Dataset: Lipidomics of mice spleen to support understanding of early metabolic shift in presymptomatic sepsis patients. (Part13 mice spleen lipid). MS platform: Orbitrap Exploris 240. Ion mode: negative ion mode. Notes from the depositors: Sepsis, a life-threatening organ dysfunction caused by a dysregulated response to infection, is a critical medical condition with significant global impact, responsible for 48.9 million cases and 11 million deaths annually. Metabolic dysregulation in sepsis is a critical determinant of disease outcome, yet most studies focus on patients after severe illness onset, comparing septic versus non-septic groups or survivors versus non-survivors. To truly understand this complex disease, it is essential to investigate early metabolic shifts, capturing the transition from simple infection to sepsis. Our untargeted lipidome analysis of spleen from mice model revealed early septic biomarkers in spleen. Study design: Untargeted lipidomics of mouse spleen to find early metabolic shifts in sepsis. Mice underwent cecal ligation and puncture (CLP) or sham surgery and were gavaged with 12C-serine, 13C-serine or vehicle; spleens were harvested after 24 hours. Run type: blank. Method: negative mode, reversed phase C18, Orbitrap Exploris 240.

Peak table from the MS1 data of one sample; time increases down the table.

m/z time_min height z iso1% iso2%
919.032 4.79 6.0e5 - - -
243.053 4.79 5.8e5 - - -
804.099 4.79 5.8e5 - - -
905.061 4.79 5.7e5 1 78 -
944.066 4.79 5.5e5 - - -
804.272 4.79 5.2e5 - - -
847.087 4.79 5.0e5 - - -
857.115 4.79 4.9e5 - - -
859.115 4.79 4.6e5 - - -
858.115 4.79 4.6e5 - - -
227.495 4.79 4.4e5 - - -
837.174 4.79 4.4e5 - - -
839.172 4.79 4.3e5 - - -
783.188 4.79 4.3e5 - - -
909.066 4.79 4.2e5 - - -
881.061 4.79 4.1e5 - - -
952.096 4.79 4.0e5 - - -
785.186 4.79 3.4e5 - - -
891.091 4.79 3.2e5 - - -
201.052 4.79 2.9e5 - - -
579.069 4.79 2.3e5 - - -
872.185 4.80 5.2e5 - - -
923.141 4.80 3.9e5 1 89 -
799.163 4.81 6.7e5 - - -
922.028 4.81 6.4e5 1 73 -
871.183 4.81 4.8e5 - - -
847.205 4.81 4.4e5 - - -
581.140 4.81 4.2e5 - - -
941.146 4.81 3.5e5 - - -
784.188 4.81 3.5e5 - - -
200.802 4.81 3.2e5 - - -
970.101 4.82 2.1e5 - - -
953.096 4.83 2.6e5 - - -
879.158 4.83 2.6e5 - - -
942.067 4.84 6.0e5 - - -
898.080 4.84 3.4e5 1 56 -
730.179 4.84 1.9e5 - - -
846.164 4.84 1.9e5 - - -
918.032 4.85 6.7e5 - - -
907.059 4.85 5.1e5 1 54 -
